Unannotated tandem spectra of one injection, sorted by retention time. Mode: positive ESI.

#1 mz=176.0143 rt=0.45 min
<mz_array>158.005 138.947 156.958 172.969 155.978 153.001</mz_array>
<intensity_array>100.00 45.02 39.99 31.00 20.00 18.00</intensity_array>

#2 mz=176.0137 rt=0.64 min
<mz_array>176.016 152.999 158.001 106.987 152.920 141.093 91.053 156.964</mz_array>
<intensity_array>100.00 72.91 70.84 68.74 62.49 50.00 47.89 45.82</intensity_array>

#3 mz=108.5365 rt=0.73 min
<mz_array>98.512 87.002 97.514 96.010 85.509 84.512 105.016 87.508</mz_array>
<intensity_array>100.00 28.03 15.39 11.66 10.17 7.94 7.70 7.20</intensity_array>

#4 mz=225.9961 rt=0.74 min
<mz_array>184.973 214.062 213.056 173.062 225.993 130.080 207.944 211.082 132.060 207.995 185.060 177.980 160.055 183.087 154.987 157.068 175.027 162.933 186.953 202.981 204.970 187.041 187.069 108.988 117.977</mz_array>
<intensity_array>100.00 58.35 54.98 48.34 47.51 31.67 25.83 21.67 20.84 20.84 20.00 19.17 17.50 17.50 16.66 16.66 16.66 15.83 15.83 15.00 14.17 13.33 11.66 10.83 10.83</intensity_array>

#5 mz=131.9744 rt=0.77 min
<mz_array>131.973 99.012 113.967 111.020 84.960 119.992 117.993 86.071 112.017 87.042 118.035 97.028 97.998 122.026 115.960 129.009 90.091</mz_array>
<intensity_array>100.00 86.82 54.49 39.53 32.93 22.75 20.96 20.36 19.76 18.57 18.57 14.37 13.77 13.77 12.57 12.57 10.78</intensity_array>

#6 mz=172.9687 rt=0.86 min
<mz_array>150.015 84.961 134.007 142.985 162.006 102.969 160.050 170.038 172.966 143.996 149.940 132.905 132.006 99.005</mz_array>
<intensity_array>100.00 22.11 20.61 17.59 16.08 13.06 12.06 11.05 11.05 10.55 10.55 8.54 8.04 6.03</intensity_array>

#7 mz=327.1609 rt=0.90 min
<mz_array>327.160 271.095 297.116 241.056 274.977 213.056 240.887 255.072 199.036 233.950 254.074 283.989 197.059 209.058 272.107 169.062 184.073 237.101 253.088 281.916 239.070 225.091 294.924 174.006 211.936 236.923 166.071 203.034 215.071 217.049 247.226 256.068 283.924 270.086 285.111 171.041</mz_array>
<intensity_array>100.00 18.81 17.27 16.24 9.53 8.76 8.50 8.50 7.73 7.48 7.48 6.96 6.70 6.45 6.45 6.19 6.19 6.19 6.19 6.19 5.93 5.67 5.67 5.41 5.41 5.41 5.15 5.15 4.90 4.90 4.90 4.90 4.90 4.64 4.64 4.38</intensity_array>

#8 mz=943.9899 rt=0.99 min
<mz_array>943.992 565.962 801.675 854.627 395.983 794.663 597.779 730.147 795.653 594.764 906.657 666.257 926.469</mz_array>
<intensity_array>100.00 11.68 8.39 8.08 7.48 7.18 5.39 5.39 5.09 4.49 4.49 4.19 3.89</intensity_array>

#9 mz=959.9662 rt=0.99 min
<mz_array>959.961 922.016 247.933 958.012 789.983 793.119 677.974 451.950 474.930 719.331 247.906 769.230 712.808 805.961 808.018 250.914 641.785 736.908 927.190 248.912 422.221 677.904 957.922 388.792 563.971 790.666 834.642 565.957 640.863 922.874 949.990 337.944 737.167 883.551 453.952 865.646</mz_array>
<intensity_array>100.00 58.89 19.08 16.11 15.14 13.82 10.53 9.54 9.54 9.21 8.22 8.22 7.89 7.89 7.89 7.24 7.24 7.24 7.24 6.91 6.91 6.25 6.25 5.92 5.92 5.92 5.92 5.59 5.59 5.59 5.59 5.26 5.26 5.26 4.61 4.61</intensity_array>

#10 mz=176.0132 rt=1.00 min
<mz_array>156.963 158.003 176.011 161.040 160.998 134.994 116.975 131.980 125.006 151.935 147.032 173.955 137.140 149.014 150.013</mz_array>
<intensity_array>100.00 90.46 71.41 68.24 63.47 60.31 58.70 46.03 42.86 41.26 39.66 33.32 31.74 26.98 26.98</intensity_array>

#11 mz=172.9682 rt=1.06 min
<mz_array>84.962 150.014 156.962 166.989 132.004 125.981 172.964 155.970 162.006 112.968 116.002 153.955</mz_array>
<intensity_array>100.00 100.00 46.29 45.46 42.97 38.84 37.18 24.79 20.67 16.53 14.88 13.22</intensity_array>

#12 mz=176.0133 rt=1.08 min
<mz_array>84.960 106.992 156.966 135.973 148.018 114.973 170.968 144.001 147.042</mz_array>
<intensity_array>100.00 95.20 62.94 53.23 38.74 30.65 30.65 27.43 25.82</intensity_array>

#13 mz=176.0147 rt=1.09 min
<mz_array>153.035 158.971 165.092 137.966 124.989 169.996 176.015 134.942 165.140</mz_array>
<intensity_array>100.00 86.11 86.11 72.21 69.43 61.11 44.43 38.89 33.34</intensity_array>

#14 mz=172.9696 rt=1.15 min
<mz_array>150.014 125.987 84.962 131.999 162.008 167.016 133.987 124.978 130.042 144.979 142.983 120.079 156.960 172.971 149.024 156.017 129.051 143.999 102.970 122.018</mz_array>
<intensity_array>100.00 52.20 46.02 46.02 45.14 30.08 29.20 26.54 26.54 26.54 22.12 21.24 21.24 21.24 20.35 20.35 19.47 18.58 17.70 12.39</intensity_array>

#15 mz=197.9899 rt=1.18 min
<mz_array>174.975 192.986 175.976 176.974 156.972 161.020 106.992 138.956 97.102 176.014 125.000 180.948 174.929 194.988 183.033 152.048 158.001</mz_array>
<intensity_array>100.00 63.04 24.65 13.38 11.97 11.97 11.62 10.57 10.21 9.16 8.80 8.80 8.45 7.75 7.39 6.69 5.98</intensity_array>

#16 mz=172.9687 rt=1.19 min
<mz_array>144.000 84.953 142.989 135.943 156.938 131.969 162.005 170.042 125.989 150.015 154.014 154.967</mz_array>
<intensity_array>100.00 91.68 86.09 77.77 75.00 66.68 66.68 61.09 55.54 55.54 50.00 50.00</intensity_array>

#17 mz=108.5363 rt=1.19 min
<mz_array>96.012 87.008 86.008 82.979 107.010 83.089</mz_array>
<intensity_array>100.00 94.53 43.85 38.35 35.62 17.81</intensity_array>

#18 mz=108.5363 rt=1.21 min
<mz_array>98.513 89.506 87.001 81.073 104.530 97.512 96.547 105.014 100.343</mz_array>
<intensity_array>100.00 14.14 13.32 9.51 8.97 8.15 6.52 5.16 4.89</intensity_array>

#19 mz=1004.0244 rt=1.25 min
<mz_array>943.989 945.011 461.867 196.958 675.299 928.941 943.747 955.607 426.842 735.199 945.081 953.093 540.507 711.164 790.032 916.581 789.985 826.602 890.624 945.864 947.001 944.699 819.621 894.626 945.993 656.673 708.712 810.681</mz_array>
<intensity_array>100.00 35.30 15.73 8.04 7.34 7.34 7.34 7.34 6.64 6.64 6.64 6.64 6.29 6.29 5.94 5.94 5.59 5.59 5.59 5.59 5.59 5.25 4.90 4.90 4.90 3.85 3.85 3.85</intensity_array>

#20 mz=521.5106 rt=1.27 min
<mz_array>498.493 507.496 507.999 502.818 489.507 442.490 510.503 244.925 517.005 256.950 508.507 516.512 446.852 479.993 503.814 510.126 510.480 519.009 248.913 352.871 364.867 454.922 403.065 499.664 217.057 317.941 419.742 399.845 205.941 481.785 502.764 405.834 258.963 247.935</mz_array>
<intensity_array>100.00 37.01 23.79 19.38 18.95 18.07 16.74 15.86 14.98 13.22 13.22 12.34 11.90 11.46 11.46 11.46 11.01 11.01 10.57 10.57 10.57 10.57 10.13 10.13 9.69 8.81 8.81 8.37 7.93 7.93 7.93 7.49 6.61 5.73</intensity_array>

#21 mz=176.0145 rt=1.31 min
<mz_array>156.962 176.014 159.002 165.154 139.111 140.969 157.082 152.078 106.992 126.988 172.996 102.969 134.987 148.971 138.912 150.018 165.908</mz_array>
<intensity_array>100.00 74.71 49.39 43.38 37.35 34.94 33.74 30.13 28.91 27.71 26.51 25.29 25.29 25.29 22.89 22.89 15.66</intensity_array>

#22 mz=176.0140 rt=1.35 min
<mz_array>156.964 161.034 158.001 133.975 144.004 164.073 105.018 150.012</mz_array>
<intensity_array>100.00 66.25 53.75 41.25 41.25 26.24 23.74 19.99</intensity_array>

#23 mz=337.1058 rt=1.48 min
<mz_array>337.105 294.923 316.898 314.926 315.102 276.940 295.927 239.941 317.933 244.917 97.972 309.775 311.888 275.068 281.080 335.068 162.946 296.911 308.900 183.951 297.894 290.881 311.818</mz_array>
<intensity_array>100.00 21.98 9.38 8.85 8.58 8.04 7.78 7.51 6.70 6.43 6.17 5.90 5.36 5.09 5.09 5.09 4.82 4.82 4.82 4.56 4.02 3.49 3.49</intensity_array>

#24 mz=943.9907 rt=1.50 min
<mz_array>943.982 363.200 635.194 679.638 722.727 769.682 626.753 764.703 766.156 710.015 715.273 826.624 813.657 642.313 842.610 846.630 821.550 941.012 494.693 641.745 327.146 903.016 661.217 921.998 669.308 898.016 748.606 775.687 927.163 869.756 902.023</mz_array>
<intensity_array>100.00 14.88 12.60 11.83 9.92 9.54 9.16 9.16 9.16 8.78 8.78 8.78 8.40 8.01 8.01 8.01 7.64 7.64 7.25 7.25 6.87 6.87 6.49 6.49 6.11 6.11 5.73 5.34 4.96 4.58 4.58</intensity_array>

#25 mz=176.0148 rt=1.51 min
<mz_array>161.041 141.091 144.007 157.066 130.999 170.955 158.002 151.988 156.974 136.998</mz_array>
<intensity_array>100.00 80.02 80.02 71.46 62.90 60.03 57.17 54.30 51.43 37.16</intensity_array>

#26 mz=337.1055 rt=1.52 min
<mz_array>337.104 294.921 258.897 313.218 278.062 312.912 302.884 313.927 291.873 296.082 280.846 296.929 302.934 267.065 237.015 290.920 328.965 314.929 317.928 296.872</mz_array>
<intensity_array>100.00 12.98 9.44 8.25 8.02 7.55 7.07 6.60 6.37 6.13 5.90 5.90 5.90 5.19 4.95 4.95 4.48 4.24 3.78 3.07</intensity_array>

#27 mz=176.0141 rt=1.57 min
<mz_array>176.016 156.963 106.989 150.014 125.001 131.003 157.985 152.955 149.008</mz_array>
<intensity_array>100.00 43.62 27.27 25.45 23.63 20.00 17.27 14.54 10.00</intensity_array>

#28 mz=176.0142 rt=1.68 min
<mz_array>156.963 106.992 134.944 136.115 158.967 120.952</mz_array>
<intensity_array>100.00 81.49 43.47 25.00 19.56 16.30</intensity_array>

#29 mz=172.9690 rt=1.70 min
<mz_array>150.015 133.982 84.960 170.043 162.010 142.984 156.962 96.989 88.953 108.991 104.005 135.978 139.972 159.992 130.965 132.004 122.015 148.979 125.985 159.973 80.993</mz_array>
<intensity_array>100.00 19.47 19.20 17.87 12.81 11.47 9.33 8.53 7.20 7.20 6.93 6.93 6.93 6.93 6.67 6.40 6.13 6.13 5.07 4.80 4.53</intensity_array>

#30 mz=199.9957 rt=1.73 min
<mz_array>199.997 176.983 158.008 180.955 176.013 194.994 181.993 138.970 159.962 175.981 176.043 152.980 167.047 177.959 156.960 172.941 195.055 174.970 158.976 193.984 182.071 160.978</mz_array>
<intensity_array>100.00 49.12 25.27 22.42 15.31 15.31 12.46 11.74 10.68 9.61 8.90 8.54 7.83 7.83 7.47 7.47 7.47 6.76 6.41 5.69 4.98 3.92</intensity_array>

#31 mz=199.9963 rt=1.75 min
<mz_array>199.997 194.992 175.973 158.005 158.963 176.008 189.055 121.953 100.076 185.049 181.986 174.979 176.223 177.965 176.965 153.033 194.053 190.971 117.953 176.038 114.970 156.974 180.950 186.887 146.958</mz_array>
<intensity_array>100.00 22.75 19.87 14.75 14.43 13.46 11.86 11.54 10.58 10.58 9.61 9.30 8.97 8.97 8.65 8.01 8.01 7.69 7.37 7.05 6.73 6.73 6.41 5.13 4.17</intensity_array>

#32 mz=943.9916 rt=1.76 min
<mz_array>943.988 772.715 782.689 441.820 791.783 739.425 683.041 738.695 886.013 619.726 788.673 655.177 789.404 940.907 189.053 835.081 870.689 620.149 894.520 479.822 677.942 849.319 498.496 640.660 751.897 549.686 680.610 789.977 578.731 678.978 767.658 776.741 839.255 728.816</mz_array>
<intensity_array>100.00 11.75 10.03 9.74 7.74 7.45 7.17 7.17 7.17 6.30 6.30 6.02 6.02 6.02 5.73 5.73 5.73 5.44 5.44 5.16 5.16 5.16 4.87 4.87 4.87 4.58 4.58 4.58 4.30 4.30 4.30 4.30 4.30 4.01</intensity_array>

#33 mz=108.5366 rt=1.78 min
<mz_array>96.007 87.003 95.011 77.996 107.020</mz_array>
<intensity_array>100.00 46.80 46.09 25.54 18.44</intensity_array>

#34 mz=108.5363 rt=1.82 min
<mz_array>87.005 96.010 77.996 99.946 87.061</mz_array>
<intensity_array>100.00 81.98 15.33 13.33 8.67</intensity_array>

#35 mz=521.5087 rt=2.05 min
<mz_array>507.500 498.494 508.010 498.995 358.852 444.868 510.513 463.309 414.246 498.435 367.875 247.932 490.926 243.104 394.950 455.899 197.013 212.078 292.861 356.050 386.772 433.937 491.831 446.336 454.225 209.140 267.944 229.911 285.043 441.987 452.783 460.855 310.828 322.125 500.693 474.374</mz_array>
<intensity_array>100.00 37.62 24.76 15.11 11.90 11.90 11.58 11.25 10.93 10.61 10.29 9.97 9.97 9.00 9.00 9.00 8.68 8.36 8.04 8.04 8.04 8.04 8.04 7.71 7.71 7.40 7.40 6.75 6.75 6.43 6.43 6.43 6.11 6.11 6.11 5.79</intensity_array>

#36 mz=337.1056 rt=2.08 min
<mz_array>337.105 314.926 312.932 276.903 318.876 315.105 216.998 301.162 295.918 299.897 324.882 326.922 335.198 292.914 294.095 259.101 330.937 229.952 120.081 315.883 258.902 291.081 313.918 317.930 335.022 218.077 229.087 286.906 333.864 117.991 222.023 317.902 309.909 333.215 294.210 308.916</mz_array>
<intensity_array>100.00 14.75 6.74 5.90 4.64 4.35 4.21 3.93 3.79 3.65 3.51 3.51 3.51 3.37 3.37 3.23 3.23 3.09 2.95 2.95 2.81 2.81 2.81 2.81 2.81 2.67 2.67 2.53 2.53 2.39 2.39 2.39 2.25 2.25 1.97 1.83</intensity_array>

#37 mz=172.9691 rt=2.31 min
<mz_array>150.012 84.960 161.053 163.984 156.024 142.988 132.000 161.002 155.100 160.051 151.036 151.012 133.843 131.928</mz_array>
<intensity_array>100.00 22.92 16.99 13.83 13.44 13.05 12.26 12.26 10.28 9.88 9.09 7.51 6.72 6.32</intensity_array>

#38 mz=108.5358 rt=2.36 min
<mz_array>98.513 87.005 96.009 97.514 87.506 89.508 97.883</mz_array>
<intensity_array>100.00 41.48 7.25 7.03 4.99 4.99 3.40</intensity_array>

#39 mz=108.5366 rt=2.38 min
<mz_array>87.004 96.010 98.011 97.979 89.940</mz_array>
<intensity_array>100.00 100.00 40.75 37.04 29.64</intensity_array>

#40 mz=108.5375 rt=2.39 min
<mz_array>98.511 87.001 96.012 107.021 87.506</mz_array>
<intensity_array>100.00 22.81 11.58 6.34 5.07</intensity_array>

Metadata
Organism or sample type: Citrus sinensis
MS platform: maXis 4G
Preparation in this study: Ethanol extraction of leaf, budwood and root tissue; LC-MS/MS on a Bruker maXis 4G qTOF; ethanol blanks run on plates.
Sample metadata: setting: orchard grove; genotype: rootstock Swingle; extract: ethanol; disease rating: 5; health: Sick; material: Roots; strain: Hamlin scion
Title: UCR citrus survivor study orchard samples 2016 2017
